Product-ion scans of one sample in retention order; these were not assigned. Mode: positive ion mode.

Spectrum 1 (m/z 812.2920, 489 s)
**20-100%** 184.0755; 614.1668; 616.1744; 617.1762
**0-20%** 129.1268; 277.1273; 419.0139; 437.1925; 439.2144; 448.2337; 487.1607; 507.0372; 521.1350; 557.1634; 557.2253; 558.1903; 558.6621; 594.1555; 618.1713; 619.3811; 634.1983; 654.1292; 658.2184; 687.1134; 698.4512; 716.0920; 750.0562; 769.0936

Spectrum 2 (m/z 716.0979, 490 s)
**20-100%** 524.1661; 557.1617; 616.1767; 617.1748; 646.1321; 675.1450; 688.1122
**0-20%** 119.0861; 184.9439; 330.1678; 470.2645; 543.1306; 572.0806; 587.1064; 587.1381; 614.1678; 616.2623; 617.2655; 618.1774; 632.1634; 647.1190; 673.1530; 673.5964; 674.1283; 686.1237; 691.0060; 697.3065; 701.1594

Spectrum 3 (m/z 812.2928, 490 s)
**20-100%** 184.0715; 557.1605; 616.1740; 617.1742; 618.1770
**0-20%** 125.0017; 194.9318; 219.0739; 328.8396; 354.7700; 362.1653; 399.3087; 499.3275; 507.2609; 531.2393; 543.1628; 559.1742; 612.1693; 614.1767; 614.1944; 619.1930; 645.0148; 657.1967; 678.1335; 689.1051; 771.6424; 783.1094; 786.1329

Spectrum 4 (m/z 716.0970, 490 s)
**20-100%** 572.1390; 614.1832; 616.1765; 617.1749; 674.1430; 691.1596
**0-20%** 135.0781; 146.0515; 156.9973; 201.1076; 350.0122; 524.1666; 525.1597; 557.1709; 563.7620; 608.1724; 615.1823; 618.1832; 634.1261; 637.1532; 646.1294; 648.1507; 673.1323; 676.1524; 677.6988; 688.1058; 696.0919; 714.1729

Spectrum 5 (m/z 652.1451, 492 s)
**20-100%** 555.1711; 557.1649; 614.1793; 615.1771; 616.1734
**0-20%** 221.1116; 258.3239; 300.1138; 407.9788; 427.8447; 468.0726; 496.1535; 531.1497; 556.1724; 558.0480; 558.1544; 592.1055; 595.2070; 607.1872; 614.2626; 614.4828; 614.7292; 617.1802; 618.1594; 633.1701; 634.2260; 649.1642; 650.1297

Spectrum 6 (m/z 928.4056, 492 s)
**20-100%** 616.1746; 617.1761; 618.1880
**0-20%** 359.0208; 400.2346; 409.2325; 412.9969; 475.1739; 499.2029; 523.5471; 559.1646; 559.8699; 571.1582; 571.1966; 572.1744; 583.0630; 600.1669; 614.1801; 615.1863; 615.2518; 615.3652; 617.9765; 618.2532; 619.1776; 621.1877; 644.0153; 712.0651; 743.0547

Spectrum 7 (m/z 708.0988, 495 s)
**20-100%** 557.1596; 616.1753; 617.1841
**0-20%** 220.0694; 239.0672; 397.2457; 409.1239; 457.1447; 488.2491; 498.1451; 511.1588; 519.3302; 521.1937; 521.2618; 525.1677; 551.7998; 557.1285; 560.0487; 572.1611; 615.1779; 615.5576; 618.1724; 622.0204; 634.6066; 646.1005; 658.0902; 676.1263; 678.1487

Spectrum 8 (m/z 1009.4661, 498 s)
**20-100%** 616.1730; 617.1776
**0-20%** 144.0954; 177.0894; 192.9300; 240.1226; 312.9450; 321.2455; 571.5338; 571.6478; 615.1830; 616.0955; 618.1803; 626.1572; 634.2213; 655.1564; 656.1707; 657.1575; 678.1387; 691.1731; 696.1084; 716.1238; 736.0113; 752.0880; 814.3152; 842.3591; 848.1094; 962.7269

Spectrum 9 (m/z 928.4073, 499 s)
**20-100%** 615.1683; 616.1711; 617.1783
**0-20%** 308.1251; 378.1740; 446.2621; 497.9870; 525.1041; 536.1486; 549.0113; 556.1653; 557.1711; 601.7822; 614.1805; 615.2719; 615.6960; 618.1799; 635.2029; 635.6339; 636.1702; 641.1335; 664.1268; 714.0645; 737.1066; 782.0530; 801.9457; 834.0031; 923.9964

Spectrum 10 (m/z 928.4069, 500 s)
**20-100%** 616.1733; 617.1749; 618.1739
**0-20%** 313.1033; 413.1305; 515.1712; 557.1652; 557.2299; 558.1729; 572.1566; 572.1948; 614.1837; 614.5226; 615.1764; 616.2496; 617.2654; 618.2190; 619.1782; 626.1523; 635.1979; 651.1634; 672.1010; 672.1370; 682.2136; 689.1052; 721.5120; 833.0101; 895.2202

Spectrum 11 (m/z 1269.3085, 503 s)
**20-100%** 616.1771; 617.1743
**0-20%** 171.0601; 219.1093; 332.9002; 382.7726; 430.6992; 471.3040; 598.1600; 614.1757; 615.1572; 615.7010; 616.2634; 618.1818; 618.2537; 620.3809; 621.3022; 632.2006; 635.1780; 644.0259; 651.1484; 786.0106; 806.1846; 1040.2906; 1229.3264; 1231.3392; 1264.1511; 1267.3271

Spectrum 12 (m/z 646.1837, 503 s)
**20-100%** 644.0074; 646.1775
**0-20%** 179.1056; 197.0633; 354.0441; 400.9550; 495.0239; 495.1123; 521.9522; 524.1663; 543.1630; 553.1223; 554.0766; 571.1349; 571.9427; 572.1852; 578.1348; 582.0223; 582.8139; 587.1389; 589.1560; 601.1778; 615.1635; 615.2178; 616.1812; 631.2214; 632.1689; 644.0942

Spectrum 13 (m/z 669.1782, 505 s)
**20-100%** 616.1765; 617.1746
**0-20%** 187.0884; 336.2234; 354.7026; 399.3366; 401.1540; 464.5101; 486.4937; 514.2873; 555.1532; 555.3312; 557.1638; 600.8365; 602.1382; 614.1813; 615.1722; 616.2515; 616.2906; 618.1821; 629.0157; 631.1548; 632.1780; 634.1813; 647.1168; 656.1616; 666.0286; 666.3775

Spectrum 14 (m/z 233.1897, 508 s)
**20-100%** 133.0618; 217.1603; 218.1581; 233.1876
**0-20%** 75.8735; 101.9504; 105.0709; 117.0686; 121.1054; 122.1270; 125.0817; 134.1026; 135.1151; 144.0930; 145.0993; 146.0755; 149.0941; 155.0679; 157.0919; 161.0934; 174.1390; 176.1119; 177.1237; 180.0591; 184.1229; 201.1809; 202.1322; 216.8259

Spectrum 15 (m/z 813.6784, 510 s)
**20-100%** 184.0718; 616.1790; 617.1833
**0-20%** 101.9946; 104.1074; 116.9224; 124.9973; 165.0738; 185.0817; 189.0074; 245.1667; 365.1297; 437.2045; 466.8952; 522.1428; 557.1652; 582.1996; 597.6395; 602.0065; 615.1672; 634.1913; 635.1027; 644.0083; 725.1420; 738.8724; 777.0911; 781.7861; 813.6819

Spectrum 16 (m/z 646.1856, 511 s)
**20-100%** 631.1558; 644.0082
**0-20%** 304.6873; 307.1140; 325.1087; 355.7368; 357.1967; 380.2567; 448.1497; 450.6739; 471.4637; 497.1358; 510.1440; 523.0064; 526.1797; 527.1515; 559.2168; 571.1824; 572.1446; 587.1155; 606.3553; 612.1351; 613.2521; 615.1562; 616.1993; 629.1555; 632.1592; 646.1804

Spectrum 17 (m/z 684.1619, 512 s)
**20-100%** 656.1649; 657.1674
**0-20%** 323.1689; 365.1031; 417.7982; 498.1512; 499.1988; 521.0397; 521.1381; 522.1444; 535.1456; 568.1459; 580.1343; 593.1578; 638.1628; 638.2645; 641.2493; 642.6242; 646.1922; 653.8547; 654.1680; 654.1964; 657.2617; 658.1667; 658.1857; 659.1670; 660.1830; 684.1641

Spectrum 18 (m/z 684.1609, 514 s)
**20-100%** 521.1490; 638.1618; 639.1637; 646.1924; 654.1695; 656.1675; 657.1682; 658.1697
**0-20%** 139.0342; 164.9079; 173.1463; 378.9552; 480.5014; 519.1492; 523.1401; 549.1620; 550.1949; 551.1885; 553.1223; 584.4225; 604.5600; 615.7156; 616.1744; 626.2120; 631.1613; 638.5087; 655.1972; 674.0865

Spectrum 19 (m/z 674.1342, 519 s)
**20-100%** 557.1656; 616.1740; 617.1794; 656.1697; 674.1312
**0-20%** 270.9869; 326.9751; 375.7927; 397.1945; 473.7671; 500.1009; 507.0999; 520.0421; 521.1594; 522.1379; 536.1395; 557.3193; 558.1741; 559.1578; 574.0031; 575.5281; 588.1028; 612.9814; 617.2415; 618.1714; 639.1470; 646.2223; 657.1631

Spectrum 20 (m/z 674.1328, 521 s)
**20-100%** 557.1631; 616.1725; 617.1781; 656.1753; 672.1422; 674.1371
**0-20%** 173.1542; 283.1126; 297.0228; 324.1131; 345.1317; 361.9878; 505.2173; 521.2441; 537.1849; 547.2988; 586.2744; 593.1628; 593.2452; 609.4333; 614.1761; 616.2892; 618.1830; 625.1483; 638.1620; 639.1742; 654.1749; 657.1646

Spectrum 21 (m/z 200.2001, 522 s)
**20-100%** 200.1999
**0-20%** 100.0785; 102.0920; 116.1028; 123.0912; 126.9585; 128.9485; 141.9323; 144.1408; 145.0899; 158.9603; 159.9501; 165.0918; 165.1684; 174.9795; 177.9688; 179.9952; 181.9420; 194.9510; 198.1335

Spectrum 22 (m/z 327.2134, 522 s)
**20-100%** 327.2094
**0-20%** 151.8912; 161.1289; 165.1122; 168.0756; 191.0874; 203.1057; 207.1230; 221.1355; 242.7884; 253.0541; 285.2854; 288.0270; 290.0717; 302.9341; 303.2906; 314.9246; 319.1684; 325.2449

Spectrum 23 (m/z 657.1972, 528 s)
**20-100%** 557.1628; 616.1750; 617.1766
**0-20%** 558.1650; 614.1785; 615.1775; 618.1784

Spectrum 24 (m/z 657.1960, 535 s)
**20-100%** 557.1614; 616.1745; 617.1763
**0-20%** 498.1914; 544.1413; 558.1640; 614.1808; 615.1722; 617.2723; 618.1770

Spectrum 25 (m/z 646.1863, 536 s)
**20-100%** 644.0120
**0-20%** 107.0876; 122.0612; 153.0178; 275.0334; 281.8864; 287.0596; 320.2525; 359.1945; 365.2324; 482.1109; 494.0780; 525.1317; 544.5446; 551.2681; 555.1398; 566.9243; 581.6917; 585.9904; 590.1414; 591.1285; 603.0754; 603.1614; 616.1753; 631.1626; 631.2415; 644.1076; 646.1768

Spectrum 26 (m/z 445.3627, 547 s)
**20-100%** 445.3636
**0-20%** 97.0982; 100.0765; 106.0370; 107.0815; 109.1027; 121.0990; 161.1364; 163.1487; 166.9179; 223.0224; 225.0755; 229.1045; 275.1653; 282.3138; 292.2900; 303.9799; 310.3108; 311.3042; 327.1513; 340.9089; 341.2283; 353.0499; 353.2068; 354.3397; 420.2560; 426.3210; 440.5027

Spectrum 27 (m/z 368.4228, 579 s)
**20-100%** 368.4243
**0-20%** 97.9325; 134.9881; 159.1191; 181.0288; 189.0184; 217.1277; 223.0759; 229.9538; 243.9451; 248.1733; 260.9474; 268.2940; 289.0569; 309.9038; 310.3111; 311.3086; 312.9065; 324.3457; 329.1715; 331.1328; 332.1971; 333.0490; 346.0815; 353.3189; 356.0293; 366.1384; 366.2153

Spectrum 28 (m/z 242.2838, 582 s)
**20-100%** 242.2838
**0-20%** 134.0727; 134.9580; 136.0479; 147.1104; 179.9738; 179.9978; 181.0661; 186.1053; 186.9306; 197.0994; 214.1036; 225.2125; 229.0893

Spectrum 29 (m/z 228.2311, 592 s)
**20-100%** 228.2311
**0-20%** 107.0588; 108.0401; 126.0865; 133.9738; 135.9436; 145.9315; 146.9297; 159.1115; 161.0935; 163.9403; 167.0129; 176.1489; 181.9512; 184.9601; 186.2220; 186.9525; 189.1086; 193.9364; 195.8095; 205.9399; 209.2393

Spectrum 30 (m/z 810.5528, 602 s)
**20-100%** 184.0737; 810.5553
**0-20%** 133.0941; 150.8591; 151.0350; 165.0918; 177.1265; 185.0758; 239.0889; 279.0601; 292.2357; 348.7789; 362.1088; 373.9031; 429.0837; 451.7253; 520.0059; 575.2994; 579.9957; 601.2169; 616.1712; 617.1684; 618.1896; 627.0135; 721.9877; 747.0109; 775.1035; 795.6368

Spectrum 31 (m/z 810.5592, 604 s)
**20-100%** 124.9990; 184.0733; 810.5590
**0-20%** 146.9828; 171.0601; 179.1801; 185.0754; 191.0297; 191.1726; 207.9962; 227.8065; 291.2313; 319.8684; 327.1442; 444.7015; 473.8450; 511.0604; 518.7827; 586.1204; 617.1700; 628.0941; 643.9891; 667.0862; 678.9832; 702.0338; 773.0461; 773.0848; 777.0583

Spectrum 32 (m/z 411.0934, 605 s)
**20-100%** 301.0515; 411.0898
**0-20%** 130.9448; 149.0554; 151.0472; 180.9887; 184.0682; 235.9793; 238.9599; 259.0659; 259.1107; 264.2686; 271.1539; 295.1211; 299.0888; 301.1395; 301.1861; 320.2490; 327.8456; 350.2878; 350.3436; 374.0915; 375.1534; 380.2684; 390.0367; 392.3052; 397.3016; 398.2967

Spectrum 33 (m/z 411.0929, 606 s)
**20-100%** 411.0905
**0-20%** 154.9789; 156.9973; 164.9360; 165.0100; 184.0690; 210.1806; 213.1536; 223.0669; 223.1293; 224.0715; 225.0729; 245.9922; 265.2647; 276.9255; 277.1968; 289.0771; 290.0919; 298.9580; 303.2282; 309.1133; 322.8902; 324.1559; 351.1699; 369.0602; 371.2133; 372.8659; 403.0913

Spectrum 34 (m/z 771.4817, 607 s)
**20-100%** 771.4833
**0-20%** 141.0502; 146.9779; 155.1199; 225.0188; 256.8278; 271.1537; 275.0036; 275.9604; 282.9219; 319.2216; 353.1395; 391.2348; 408.8347; 419.2337; 431.0540; 431.3306; 441.9850; 493.9453; 588.5433; 606.7419; 616.1548; 633.5758; 692.6740; 696.4459; 698.9609; 738.0568; 767.5436

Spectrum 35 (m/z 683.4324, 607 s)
**20-100%** 683.4318
**0-20%** 125.0951; 133.0986; 135.0828; 147.0816; 154.1238; 155.1868; 177.0524; 177.1079; 184.0717; 199.0775; 243.1261; 283.8141; 295.9684; 372.7661; 377.4476; 410.1541; 431.0912; 512.9313; 521.1396; 556.1841; 560.0255; 642.1658; 651.8688; 657.1526; 658.2436; 679.4699; 680.6052

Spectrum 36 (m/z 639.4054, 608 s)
**20-100%** 264.2620; 639.4087
**0-20%** 199.1252; 200.0941; 216.0920; 234.1506; 247.2003; 248.9003; 264.0649; 285.2908; 348.6971; 391.1916; 395.2951; 395.8724; 429.9529; 437.0840; 511.2939; 513.2015; 535.1779; 537.2677; 545.0502; 545.7837; 553.3073; 557.0189; 564.6876; 607.7658; 636.6718; 637.8410

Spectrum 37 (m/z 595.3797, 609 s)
**20-100%** 595.3790
**0-20%** 111.0380; 127.0392; 138.0539; 139.0765; 155.0712; 171.0601; 193.9808; 200.0970; 215.0880; 225.0487; 240.1413; 240.2583; 301.1343; 313.2160; 319.2181; 355.2084; 413.1832; 423.9479; 479.7873; 491.0735; 491.6992; 509.2823; 510.2922; 524.8356; 525.2318; 592.4175; 592.4514

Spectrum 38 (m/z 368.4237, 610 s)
**20-100%** 368.4231
**0-20%** 97.9679; 125.1307; 130.9426; 151.0203; 160.0608; 163.1437; 184.0718; 203.1794; 215.1579; 236.0831; 267.0939; 275.1455; 289.1380; 292.8375; 307.0653; 309.0610; 313.8179; 321.2671; 326.9356; 329.1859; 331.9507; 343.8846; 349.2170; 350.2542; 353.2479; 353.3638; 355.0698

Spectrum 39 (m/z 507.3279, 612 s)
**20-100%** 243.1241; 507.3286
**0-20%** 116.0386; 118.9647; 135.0898; 141.0692; 155.0683; 183.1021; 184.0016; 191.1011; 195.0037; 207.1083; 229.1225; 232.0929; 258.1101; 284.9921; 287.1674; 294.8854; 301.1446; 314.1384; 331.2159; 356.8061; 421.2229; 461.2856; 462.2664; 469.2521; 494.1353; 504.3139

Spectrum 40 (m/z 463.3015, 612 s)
**20-100%** 463.3027
**0-20%** 156.0746; 165.0611; 171.0627; 184.0745; 287.0966; 289.1482; 299.0544; 300.0590; 319.2394; 328.9046; 329.0056; 330.2001; 337.1783; 346.2516; 355.0660; 363.2028; 371.2517; 377.2087; 378.9205; 392.2303; 429.0919; 429.8293; 432.7314; 441.2332; 446.3756; 461.1276; 461.2642

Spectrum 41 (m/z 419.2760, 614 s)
**20-100%** 419.2750
**0-20%** 93.0590; 133.0986; 164.1124; 166.0714; 193.0709; 193.8644; 208.9863; 233.1236; 244.0196; 246.1138; 249.1010; 264.2684; 302.0593; 320.2025; 321.0924; 326.0124; 333.1614; 334.7379; 337.1024; 356.8135; 367.0580; 372.8159; 379.2068; 380.7878; 395.8090; 417.1523; 417.2701

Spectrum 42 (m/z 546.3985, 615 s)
**20-100%** 177.1177; 247.2065; 291.2305; 403.2316; 529.3715; 530.3730; 546.3960
**0-20%** 122.0348; 131.0699; 133.0864; 134.0890; 146.9779; 149.0956; 165.0878; 167.9467; 178.1120; 207.1398; 292.2390; 293.2491; 301.0065; 335.2534; 341.3163; 341.8417; 434.3081; 448.7641; 467.3420; 470.7776; 531.3932

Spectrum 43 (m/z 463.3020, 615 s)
**20-100%** 463.3027
**0-20%** 107.0835; 111.0443; 156.0758; 175.0163; 177.9502; 188.0657; 199.0999; 215.0956; 224.9979; 245.1885; 263.2386; 272.1432; 294.1417; 322.1155; 322.2690; 322.8366; 332.0846; 337.1645; 351.0693; 366.9971; 377.1881; 378.1933; 386.1792; 421.1447; 425.1848; 443.2312; 450.3320

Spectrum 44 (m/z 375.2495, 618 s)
**20-100%** 375.2505
**0-20%** 54.9612; 124.0347; 146.0564; 146.1188; 154.9046; 157.1119; 164.9258; 179.0843; 186.9389; 193.0212; 193.0848; 198.9317; 202.1210; 249.1073; 254.1398; 289.1481; 313.2104; 318.2067; 322.8510; 334.0510; 334.8507; 341.2540; 342.9931; 353.1956; 353.8160; 354.3022; 373.2250

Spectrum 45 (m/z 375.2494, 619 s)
**20-100%** 375.2487
**0-20%** 130.0433; 135.0815; 142.9476; 149.0990; 174.0315; 191.0269; 205.1334; 206.8852; 208.7737; 222.9036; 241.0569; 246.0109; 247.9603; 278.9902; 284.0933; 290.1460; 316.2098; 327.6907; 336.1869; 341.1963; 343.2139; 351.7997; 352.8220; 356.2054; 372.3516; 372.9771; 373.2113

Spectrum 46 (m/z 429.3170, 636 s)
**20-100%** 429.3154
**0-20%** 91.0564; 93.0590; 107.0855; 131.9293; 146.1428; 157.0795; 174.1521; 186.9932; 191.1423; 215.8085; 218.1246; 219.0975; 219.2093; 240.9705; 322.2296; 336.9746; 343.7886; 364.8145; 366.0533; 371.7534; 372.9656; 377.0768; 403.8099; 409.2769; 423.3463; 427.2982; 427.3459

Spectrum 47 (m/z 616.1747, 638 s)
**20-100%** 557.1599; 616.1759
**0-20%** 102.9061; 185.0628; 231.0975; 264.2619; 297.2347; 309.8651; 343.2102; 344.8768; 347.9550; 373.2344; 399.1816; 468.1975; 498.1519; 499.1601; 539.8693; 540.0217; 543.1342; 545.1846; 555.1707; 557.2377; 557.2780; 558.1614; 559.1669; 582.2380; 599.1517; 614.1876

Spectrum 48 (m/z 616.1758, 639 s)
**20-100%** 557.1610; 558.1628; 616.1746
**0-20%** 112.0920; 130.0523; 192.9577; 201.0597; 250.0054; 306.8388; 347.2379; 393.9761; 394.0077; 399.0466; 451.0198; 477.9775; 498.1505; 529.4312; 535.9782; 540.1511; 540.2990; 540.6733; 541.1264; 542.1378; 543.1397; 555.1778; 556.1714; 557.2465; 575.0511

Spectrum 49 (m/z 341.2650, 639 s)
**20-100%** 341.2647
**0-20%** 142.0719; 159.0012; 166.8639; 172.0755; 199.0607; 210.0106; 225.8634; 240.2366; 240.9057; 290.8203; 296.3310; 298.3053; 327.2087; 331.1688; 336.1906; 337.0988; 339.2518; 339.3510

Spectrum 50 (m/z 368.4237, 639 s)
**20-100%** 368.4246
**0-20%** 136.8397; 165.0892; 184.0798; 207.9846; 225.2007; 237.0645; 243.2066; 247.8414; 249.7886; 257.2293; 261.8118; 264.2684; 268.9781; 272.1595; 289.8719; 295.8248; 309.1964; 311.7997; 326.1740; 333.2811; 334.2762; 339.0944; 346.0887; 353.9730; 366.3044

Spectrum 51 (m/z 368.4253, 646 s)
**20-100%** 368.4239
**0-20%** 106.0472; 106.9971; 128.9281; 147.1105; 147.9434; 157.0994; 165.1121; 177.1581; 226.9072; 231.1579; 287.8616; 296.8651; 308.8687; 308.9001; 309.2037; 309.2635; 310.2011; 311.1997; 313.3182; 324.3241; 325.0548; 325.9586; 349.3097; 350.8719; 366.1864; 366.3233; 366.7153

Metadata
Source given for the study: mixed oral bacterial isolates
MS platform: maXis
Material: biofilm extract
Medium: SHI medium with sucrose
Title: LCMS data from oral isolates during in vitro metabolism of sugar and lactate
